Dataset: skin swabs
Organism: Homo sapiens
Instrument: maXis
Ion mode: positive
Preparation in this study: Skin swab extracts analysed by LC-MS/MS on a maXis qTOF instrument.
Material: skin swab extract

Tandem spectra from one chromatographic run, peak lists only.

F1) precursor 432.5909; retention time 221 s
- Big peaks (over 40%): 89.059 / 133.088 / 228.123
- Mid-size peaks (10 to 40%): 80.972 / 124.080 / 134.086 / 175.095 / 177.108 / 177.132 / 178.114 / 244.070 / 249.105 / 254.159 / 257.057 / 279.135 / 283.173 / 298.145 / 303.140 / 309.195 / 392.181 / 399.259 / 402.227

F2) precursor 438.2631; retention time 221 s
- Big peaks (over 40%): 133.086 / 134.090 / 177.113 / 221.138
- Mid-size peaks (10 to 40%): 89.067 / 124.080 / 147.096 / 155.097 / 167.035 / 168.107 / 178.113 / 229.125 / 235.145 / 249.121 / 276.258 / 333.052 / 350.707 / 358.175 / 366.134 / 377.119 / 396.105 / 397.252

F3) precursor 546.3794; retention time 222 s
- Big peaks (over 40%): 529.359 / 546.383
- Mid-size peaks (10 to 40%): 101.059 / 102.066 / 135.081 / 147.103 / 177.092 / 189.109 / 191.148 / 191.169 / 205.146 / 226.982 / 249.174 / 293.198 / 377.212 / 429.173 / 481.496 / 530.371 / 536.652 / 544.314 / 544.369
- Small peaks (up to 10%): 455.099

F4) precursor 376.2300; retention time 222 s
- Big peaks (over 40%): 188.126 / 376.232
- Mid-size peaks (10 to 40%): 125.075 / 129.015 / 133.087 / 156.142 / 185.061 / 185.083 / 188.222 / 207.146 / 210.984 / 226.214 / 233.070 / 340.203 / 353.186 / 358.213 / 359.209 / 365.197 / 374.201
- Small peaks (up to 10%): 190.130

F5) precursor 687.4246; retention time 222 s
- Big peaks (over 40%): 133.085 / 177.112 / 678.929 / 679.414 / 687.428
- Mid-size peaks (10 to 40%): 89.061 / 173.123 / 199.098 / 228.124 / 229.104 / 351.202 / 369.154 / 375.179 / 425.084 / 516.361 / 580.337 / 581.907 / 615.696 / 627.507 / 658.084 / 670.929 / 672.431

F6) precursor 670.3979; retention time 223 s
- Big peaks (over 40%): 89.059 / 133.087 / 177.111 / 622.031 / 670.403
- Mid-size peaks (10 to 40%): 81.034 / 117.085 / 130.086 / 131.035 / 134.088 / 143.085 / 179.113 / 193.056 / 201.094 / 221.139 / 228.119 / 265.166 / 309.179 / 321.695 / 648.323 / 651.331 / 667.438

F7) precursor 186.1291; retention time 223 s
- Big peaks (over 40%): 145.102 / 163.115 / 186.130
- Mid-size peaks (10 to 40%): 127.096 / 128.097 / 181.128
- Small peaks (up to 10%): 95.009 / 115.057 / 125.064 / 142.089 / 146.108 / 146.958 / 163.937 / 163.966 / 164.117 / 169.128

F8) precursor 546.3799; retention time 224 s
- Big peaks (over 40%): 103.074 / 546.381
- Mid-size peaks (10 to 40%): 89.060 / 117.055 / 132.101 / 133.087 / 133.112 / 207.096 / 244.087 / 261.184 / 293.257 / 302.703 / 342.276 / 353.149 / 359.182 / 382.694 / 450.975 / 485.287 / 527.302 / 529.360 / 530.363 / 544.361

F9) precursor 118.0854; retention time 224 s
- Big peaks (over 40%): 118.088
- Mid-size peaks (10 to 40%): 118.065
- Small peaks (up to 10%): 118.124 / 118.194 / 118.579

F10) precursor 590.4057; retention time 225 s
- Big peaks (over 40%): 590.411
- Mid-size peaks (10 to 40%): 133.081 / 228.124 / 307.106 / 369.068 / 426.776 / 514.310 / 573.387 / 574.383 / 588.388
- Small peaks (up to 10%): 117.052 / 155.105 / 177.110 / 207.108 / 269.000 / 434.194 / 453.329 / 480.696 / 521.291 / 539.095 / 539.298 / 556.644

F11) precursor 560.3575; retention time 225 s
- Big peaks (over 40%): 560.365
- Mid-size peaks (10 to 40%): 87.044 / 101.058 / 117.053 / 119.082 / 149.092 / 155.105 / 177.104 / 219.125 / 226.085 / 266.171 / 290.092 / 317.700 / 356.289 / 363.164 / 472.199 / 508.233 / 517.247 / 541.293 / 543.344 / 544.343 / 558.374

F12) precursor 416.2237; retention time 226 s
- Big peaks (over 40%): 191.107 / 237.115
- Mid-size peaks (10 to 40%): 145.105 / 147.118 / 191.146 / 192.101 / 209.115 / 219.102 / 227.190 / 234.990 / 237.071 / 241.107 / 271.165 / 279.188 / 289.179 / 301.174 / 345.167 / 373.200 / 375.229 / 381.198 / 384.182 / 398.185

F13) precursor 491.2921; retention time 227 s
- Big peaks (over 40%): 89.060 / 133.087 / 177.111
- Mid-size peaks (10 to 40%): 91.072 / 107.071 / 133.137 / 134.091 / 146.098 / 147.093 / 178.117 / 179.104 / 186.115 / 210.112 / 221.135 / 243.152 / 261.137 / 265.161 / 320.028 / 323.856 / 327.203 / 367.044
- Small peaks (up to 10%): 371.229

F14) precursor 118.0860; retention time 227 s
- Big peaks (over 40%): 118.087
- Mid-size peaks (10 to 40%): 118.120

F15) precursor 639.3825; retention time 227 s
- Big peaks (over 40%): 87.045 / 184.105 / 188.126 / 193.050 / 206.144 / 207.116 / 227.125 / 243.121 / 252.169 / 291.881 / 299.112 / 371.204 / 387.257 / 391.213 / 403.221 / 439.145 / 468.201 / 474.062 / 486.046 / 528.281 / 595.691 / 636.445

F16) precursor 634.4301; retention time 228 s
- Big peaks (over 40%): 634.439
- Mid-size peaks (10 to 40%): 89.061 / 166.090 / 182.056 / 191.136 / 244.136 / 254.156 / 281.147 / 299.097 / 349.171 / 351.244 / 360.946 / 389.179 / 432.180 / 436.245 / 462.873 / 531.940 / 543.180 / 560.219 / 577.233 / 625.509 / 632.422

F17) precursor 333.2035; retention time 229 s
- Big peaks (over 40%): 276.167 / 315.192
- Mid-size peaks (10 to 40%): 119.085 / 123.090 / 160.030 / 163.108 / 171.113 / 183.116 / 205.130 / 241.156 / 256.135 / 265.076 / 273.146 / 281.152 / 287.205 / 288.127 / 309.114 / 316.196 / 317.176 / 317.208 / 331.156 / 331.211

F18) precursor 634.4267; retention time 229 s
- Big peaks (over 40%): 89.062 / 133.086 / 143.105 / 617.415 / 632.427
- Mid-size peaks (10 to 40%): 129.090 / 133.057 / 147.102 / 159.107 / 191.132 / 228.122 / 237.171 / 283.163 / 306.129 / 307.188 / 374.194 / 390.189 / 431.167 / 450.194 / 452.182 / 456.133 / 462.138

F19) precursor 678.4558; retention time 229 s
- Big peaks (over 40%): 678.461
- Mid-size peaks (10 to 40%): 89.060 / 133.088 / 162.016 / 177.115 / 222.121 / 235.171 / 249.031 / 250.061 / 299.092 / 366.165 / 369.044 / 406.193 / 413.169 / 471.220 / 546.132 / 643.150 / 662.384 / 670.738 / 675.207 / 676.380 / 676.427

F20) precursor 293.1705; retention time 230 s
- Big peaks (over 40%): 247.171 / 293.173
- Mid-size peaks (10 to 40%): 229.159 / 248.175
- Small peaks (up to 10%): 107.068 / 120.087 / 123.085 / 135.118 / 149.113 / 161.134 / 167.108 / 171.111 / 187.143 / 191.108 / 201.167 / 219.174 / 227.182 / 230.164 / 231.159 / 246.158 / 248.093 / 276.171

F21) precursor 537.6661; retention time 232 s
- Big peaks (over 40%): 87.040 / 89.061 / 102.067 / 124.082 / 133.089 / 221.135 / 228.126 / 388.225
- Mid-size peaks (10 to 40%): 101.059 / 113.054 / 130.086 / 134.088 / 146.096 / 155.098 / 177.107 / 245.145 / 252.157 / 265.162 / 266.172 / 453.120 / 492.315 / 535.272

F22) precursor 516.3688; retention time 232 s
- Big peaks (over 40%): 499.349 / 516.372
- Mid-size peaks (10 to 40%): 91.054 / 103.073 / 115.072 / 117.052 / 133.089 / 162.116 / 177.123 / 187.138 / 282.197 / 299.207 / 316.853 / 326.240 / 339.237 / 341.176 / 375.219 / 393.241 / 478.283 / 499.206 / 500.352 / 514.364

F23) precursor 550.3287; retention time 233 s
- Big peaks (over 40%): 133.083
- Mid-size peaks (10 to 40%): 87.067 / 89.061 / 102.064 / 134.048 / 135.096 / 155.100 / 160.102 / 177.114 / 199.130 / 221.138 / 222.139 / 237.108 / 248.098 / 265.162 / 310.184 / 401.316 / 405.180 / 415.266 / 461.719 / 497.293 / 548.340

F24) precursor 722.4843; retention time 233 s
- Big peaks (over 40%): 722.486
- Mid-size peaks (10 to 40%): 147.083 / 205.144 / 242.088 / 272.224 / 278.167 / 295.157 / 323.201 / 351.234 / 381.186 / 401.207 / 417.284 / 496.298 / 517.969 / 572.150 / 577.061 / 623.780 / 709.928 / 709.987 / 719.009 / 719.561 / 720.425

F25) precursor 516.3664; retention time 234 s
- Big peaks (over 40%): 103.077 / 147.101 / 161.124 / 226.108 / 243.168 / 307.221 / 499.345 / 500.355
- Mid-size peaks (10 to 40%): 131.071 / 133.090 / 145.075 / 179.142 / 221.243 / 228.116 / 237.079 / 315.085 / 349.100 / 365.249 / 451.044 / 501.346 / 508.824 / 514.338

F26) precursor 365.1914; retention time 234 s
- Big peaks (over 40%): 121.105 / 173.132 / 189.093 / 213.163 / 241.159 / 242.130 / 283.169 / 320.194 / 330.208 / 347.148 / 363.177 / 363.270
- Mid-size peaks (10 to 40%): 135.115 / 167.140 / 258.118 / 275.124 / 281.125 / 288.224 / 318.221 / 335.171 / 345.175 / 347.126

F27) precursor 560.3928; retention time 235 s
- Big peaks (over 40%): 103.074 / 113.095 / 117.091 / 147.104 / 161.124 / 176.112 / 177.110 / 292.136 / 338.015 / 383.298 / 391.156 / 401.170 / 450.105 / 459.281 / 460.011 / 496.172 / 514.006 / 543.392 / 544.381
- Mid-size peaks (10 to 40%): 304.082 / 362.170 / 558.777

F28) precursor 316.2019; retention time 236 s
- Big peaks (over 40%): 163.108 / 175.110 / 198.184 / 200.096 / 213.128 / 241.196 / 299.208 / 314.081 / 314.669
- Mid-size peaks (10 to 40%): 149.098 / 188.118 / 210.146 / 229.165 / 233.151 / 243.131 / 253.164 / 254.203 / 269.184 / 272.179 / 279.164 / 298.172

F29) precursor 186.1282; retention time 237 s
- Big peaks (over 40%): 163.114 / 186.131
- Mid-size peaks (10 to 40%): 127.096 / 145.105 / 164.116 / 181.123
- Small peaks (up to 10%): 75.026 / 77.004 / 101.952 / 102.036 / 119.975 / 121.069 / 130.089 / 136.092 / 144.994 / 146.108 / 162.882 / 163.150 / 167.108 / 169.123 / 183.127

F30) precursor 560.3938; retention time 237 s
- Big peaks (over 40%): 543.367 / 558.382 / 560.392
- Mid-size peaks (10 to 40%): 103.078 / 133.085 / 147.101 / 159.107 / 162.095 / 191.126 / 217.022 / 223.134 / 239.169 / 249.170 / 263.181 / 265.168 / 307.223 / 309.201 / 363.156 / 428.251 / 461.177 / 496.069 / 524.216

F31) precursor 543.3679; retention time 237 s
- Big peaks (over 40%): 133.089 / 147.103 / 193.054 / 219.163 / 307.206 / 481.274
- Mid-size peaks (10 to 40%): 192.136 / 195.120 / 199.115 / 237.078 / 238.078 / 241.200 / 249.105 / 260.929 / 283.165 / 306.166 / 328.154 / 365.049 / 480.960 / 540.778 / 541.814 / 543.366

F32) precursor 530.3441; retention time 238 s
- Big peaks (over 40%): 97.029 / 101.056 / 117.056 / 131.071 / 188.136 / 193.052 / 194.052 / 237.076 / 251.081 / 272.174 / 277.176 / 325.126 / 357.094 / 358.037 / 369.160 / 405.180 / 425.693 / 435.745 / 446.174 / 474.173 / 507.181 / 513.323

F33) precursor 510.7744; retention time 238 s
- Big peaks (over 40%): 103.040 / 133.083 / 193.053 / 237.081 / 443.791 / 508.395
- Mid-size peaks (10 to 40%): 87.044 / 103.073 / 138.907 / 162.128 / 179.104 / 207.123 / 228.134 / 267.145 / 279.093 / 281.102 / 295.001 / 345.251 / 383.017 / 386.718 / 396.206 / 399.107

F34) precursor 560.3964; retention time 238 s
- Big peaks (over 40%): 89.055 / 131.073 / 133.086 / 134.089 / 147.103 / 191.127 / 199.121 / 233.135 / 248.164 / 261.127 / 292.850 / 305.156 / 307.207 / 321.222 / 336.874 / 339.956 / 369.172 / 398.266 / 555.311 / 558.304 / 558.345 / 558.383

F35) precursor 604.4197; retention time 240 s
- Big peaks (over 40%): 587.405 / 604.428
- Mid-size peaks (10 to 40%): 101.060 / 103.044 / 103.075 / 161.087 / 161.117 / 175.101 / 191.125 / 215.021 / 240.107 / 264.191 / 290.156 / 294.199 / 337.233 / 365.253 / 487.245 / 521.094 / 583.840 / 585.328 / 602.350 / 602.408

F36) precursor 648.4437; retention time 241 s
- Big peaks (over 40%): 85.062 / 103.080 / 113.063 / 249.175 / 259.084 / 259.115 / 279.181 / 292.685 / 293.155 / 319.142 / 356.232 / 361.187 / 380.186 / 584.294 / 631.422 / 632.433 / 646.383 / 646.439
- Mid-size peaks (10 to 40%): 219.158 / 327.199 / 487.166 / 537.178

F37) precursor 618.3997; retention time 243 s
- Big peaks (over 40%): 103.041 / 221.137 / 237.072 / 249.144 / 251.910 / 269.184 / 291.949 / 299.102 / 312.179 / 324.093 / 348.895 / 351.094 / 361.192 / 363.995 / 393.970 / 418.175 / 443.183 / 447.246 / 451.917 / 514.133 / 517.016 / 573.167

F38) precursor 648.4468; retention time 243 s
- Big peaks (over 40%): 648.448
- Mid-size peaks (10 to 40%): 86.096 / 131.069 / 133.090 / 186.108 / 219.116 / 225.177 / 252.119 / 259.093 / 348.073 / 348.182 / 361.192 / 415.993 / 442.009 / 455.233 / 524.059 / 543.288 / 613.153 / 632.416 / 645.420 / 645.728 / 646.382

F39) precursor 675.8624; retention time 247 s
- Big peaks (over 40%): 177.113 / 193.051 / 675.864
- Mid-size peaks (10 to 40%): 89.057 / 127.075 / 149.021 / 177.059 / 194.057 / 237.080 / 239.081 / 246.832 / 262.109 / 309.164 / 325.127 / 365.171 / 373.182 / 469.241 / 611.596 / 612.342 / 664.877 / 667.841 / 673.889

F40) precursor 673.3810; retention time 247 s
- Big peaks (over 40%): 193.050 / 237.073 / 671.320 / 673.390
- Mid-size peaks (10 to 40%): 89.060 / 90.065 / 133.080 / 140.068 / 149.027 / 221.136 / 228.124 / 279.190 / 281.114 / 319.192 / 325.134 / 339.112 / 369.149 / 470.174 / 472.184 / 488.217 / 539.201 / 569.226

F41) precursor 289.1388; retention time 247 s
- Big peaks (over 40%): 161.058
- Mid-size peaks (10 to 40%): 107.090 / 121.030 / 140.068 / 171.083 / 173.059 / 187.078 / 189.124 / 214.074 / 228.119 / 228.145 / 243.130 / 253.011
- Small peaks (up to 10%): 225.130

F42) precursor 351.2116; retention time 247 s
- Big peaks (over 40%): 285.186 / 289.217 / 305.208 / 333.206
- Mid-size peaks (10 to 40%): 121.109 / 159.111 / 175.116 / 205.123 / 213.180 / 225.162 / 258.189 / 273.113 / 287.204 / 300.013 / 303.190 / 311.171 / 314.202 / 315.203 / 317.146 / 328.959 / 335.164 / 349.199

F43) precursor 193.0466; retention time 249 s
- Big peaks (over 40%): 193.051
- Mid-size peaks (10 to 40%): 149.023
- Small peaks (up to 10%): 95.071 / 121.028 / 135.039 / 173.054

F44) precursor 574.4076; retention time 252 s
- Big peaks (over 40%): 557.387
- Mid-size peaks (10 to 40%): 115.080 / 147.101 / 157.015 / 161.129 / 236.138 / 301.181 / 307.187 / 330.078 / 347.164 / 375.972 / 387.222 / 423.269 / 431.094 / 439.218 / 456.022 / 503.104 / 537.071 / 558.395 / 571.367 / 572.268 / 572.393

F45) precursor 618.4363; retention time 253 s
- Big peaks (over 40%): 601.411 / 618.438
- Mid-size peaks (10 to 40%): 97.101 / 133.092 / 161.120 / 188.108 / 233.138 / 277.097 / 326.151 / 344.167 / 355.267 / 364.169 / 378.199 / 451.173 / 497.319 / 519.697 / 525.312 / 540.012 / 555.281 / 580.089 / 615.760 / 616.314

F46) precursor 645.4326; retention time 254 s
- Big peaks (over 40%): 133.087 / 145.085 / 147.100 / 191.129 / 253.012 / 278.109 / 307.237 / 326.237 / 338.226 / 575.256 / 609.268
- Mid-size peaks (10 to 40%): 205.132 / 215.166 / 261.142 / 322.217 / 328.156 / 373.191 / 389.238 / 460.429 / 466.237 / 492.112 / 511.367

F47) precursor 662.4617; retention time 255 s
- Big peaks (over 40%): 145.084 / 147.103 / 191.142 / 205.137 / 219.132 / 223.046 / 237.115 / 265.105 / 265.137 / 277.170 / 285.849 / 306.137 / 311.225 / 341.175 / 369.271 / 396.407 / 611.291 / 619.230 / 643.194 / 644.347 / 645.431 / 645.481

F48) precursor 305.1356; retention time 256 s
- Big peaks (over 40%): 109.100 / 187.112 / 193.126 / 199.154 / 259.100 / 259.206 / 259.252 / 261.176 / 287.199 / 303.118 / 303.163
- Mid-size peaks (10 to 40%): 242.084 / 245.112 / 269.231

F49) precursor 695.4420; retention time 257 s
- Big peaks (over 40%): 359.219
- Mid-size peaks (10 to 40%): 357.224 / 359.184 / 361.195
- Small peaks (up to 10%): 193.053 / 206.135 / 237.084 / 261.133 / 265.141 / 292.083 / 319.089 / 341.206 / 359.092 / 360.225 / 361.223 / 401.246 / 650.451 / 669.362 / 674.047 / 692.451 / 692.905 / 695.452

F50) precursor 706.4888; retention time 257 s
- Big peaks (over 40%): 85.063 / 351.177 / 357.212 / 359.227 / 706.497
- Mid-size peaks (10 to 40%): 147.100 / 191.131 / 263.148 / 277.170 / 309.141 / 310.210 / 328.133 / 372.181 / 373.200 / 375.213 / 388.302 / 429.006 / 449.215 / 500.157 / 609.286 / 655.347 / 689.476

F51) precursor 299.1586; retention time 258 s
- Big peaks (over 40%): 147.114 / 167.077 / 199.147 / 213.927 / 255.209 / 257.245
- Mid-size peaks (10 to 40%): 130.053 / 133.099 / 169.098 / 184.124 / 225.164 / 247.170 / 251.183 / 253.193 / 267.128

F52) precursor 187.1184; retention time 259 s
- Big peaks (over 40%): 187.121
- Mid-size peaks (10 to 40%): 102.058

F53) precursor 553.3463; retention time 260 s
- Big peaks (over 40%): 133.089 / 134.091 / 177.113 / 275.160 / 385.093
- Mid-size peaks (10 to 40%): 89.059 / 117.088 / 121.086 / 123.080 / 157.049 / 189.166 / 233.010 / 276.167 / 277.147 / 277.187 / 333.132 / 391.196 / 415.264 / 467.004 / 535.177 / 550.275 / 551.258

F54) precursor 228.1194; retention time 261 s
- Big peaks (over 40%): 228.120
- Mid-size peaks (10 to 40%): 183.041

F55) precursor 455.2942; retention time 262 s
- Big peaks (over 40%): 89.064 / 103.081 / 127.072 / 133.086 / 212.095 / 227.155 / 228.121 / 340.099 / 399.275
- Mid-size peaks (10 to 40%): 201.101 / 249.156 / 273.188 / 307.097 / 309.260 / 323.197 / 337.076 / 351.178 / 359.253 / 367.246 / 369.145 / 453.196 / 453.232

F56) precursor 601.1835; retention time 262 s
- Big peaks (over 40%): 601.190
- Mid-size peaks (10 to 40%): 103.042 / 117.095 / 133.084 / 177.093 / 199.074 / 207.124 / 215.013 / 265.075 / 282.105 / 284.142 / 309.212 / 331.206 / 333.208 / 341.163 / 374.158 / 412.967 / 487.141 / 524.336 / 527.164 / 554.021 / 599.339

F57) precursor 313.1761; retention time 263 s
- Big peaks (over 40%): 107.084 / 147.082 / 149.059 / 159.086 / 167.108 / 189.109 / 195.119 / 233.104 / 239.140 / 256.079 / 268.180 / 269.196 / 274.223 / 296.176 / 296.212 / 296.228 / 311.161 / 311.265
- Mid-size peaks (10 to 40%): 169.158 / 169.191 / 201.154 / 250.113

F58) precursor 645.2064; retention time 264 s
- Big peaks (over 40%): 645.215
- Small peaks (up to 10%): 149.097 / 154.060 / 217.119 / 281.095 / 292.165 / 296.088 / 297.220 / 307.160 / 323.124 / 330.148 / 343.150 / 383.720 / 432.960 / 448.744 / 449.089 / 486.751 / 529.298 / 566.249 / 578.929 / 623.126 / 643.510

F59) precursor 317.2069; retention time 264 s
- Big peaks (over 40%): 105.068 / 133.069 / 146.042 / 289.221 / 299.201
- Mid-size peaks (10 to 40%): 109.101 / 131.082 / 145.099 / 158.152 / 198.142 / 210.831 / 214.162 / 227.178 / 230.095 / 238.162 / 238.205 / 245.230 / 254.200 / 273.229 / 299.257 / 300.266 / 301.185

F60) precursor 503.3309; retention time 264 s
- Big peaks (over 40%): 133.086 / 168.105 / 173.135 / 228.115 / 234.183 / 315.188 / 316.206 / 335.132 / 337.115 / 339.040 / 372.198 / 377.187 / 459.335 / 469.137 / 483.205 / 500.382 / 500.730 / 501.274 / 503.326
- Mid-size peaks (10 to 40%): 175.132 / 219.060 / 331.182

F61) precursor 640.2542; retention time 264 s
- Big peaks (over 40%): 385.091 / 637.417
- Mid-size peaks (10 to 40%): 90.065 / 131.076 / 133.086 / 157.088 / 177.111 / 193.052 / 285.146 / 297.043 / 297.222 / 323.133 / 386.100 / 387.097 / 405.141 / 411.950 / 429.145 / 450.797 / 460.282 / 467.025 / 623.241 / 623.281

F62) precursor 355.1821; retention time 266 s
- Big peaks (over 40%): 355.187
- Mid-size peaks (10 to 40%): 353.228
- Small peaks (up to 10%): 181.074 / 189.106 / 213.093 / 213.155 / 217.124 / 221.125 / 227.188 / 245.226 / 257.152 / 257.206 / 273.243 / 274.194 / 289.204 / 290.229 / 295.186 / 303.193 / 313.293 / 330.968 / 331.301 / 336.256

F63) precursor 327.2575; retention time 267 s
- Big peaks (over 40%): 77.005 / 143.010 / 151.113 / 165.087 / 175.104 / 177.121 / 195.096 / 205.070 / 224.163 / 245.151 / 258.073 / 281.105 / 285.280 / 291.199 / 305.033 / 305.205 / 311.226
- Mid-size peaks (10 to 40%): 185.151 / 265.161 / 273.177 / 293.728 / 325.247
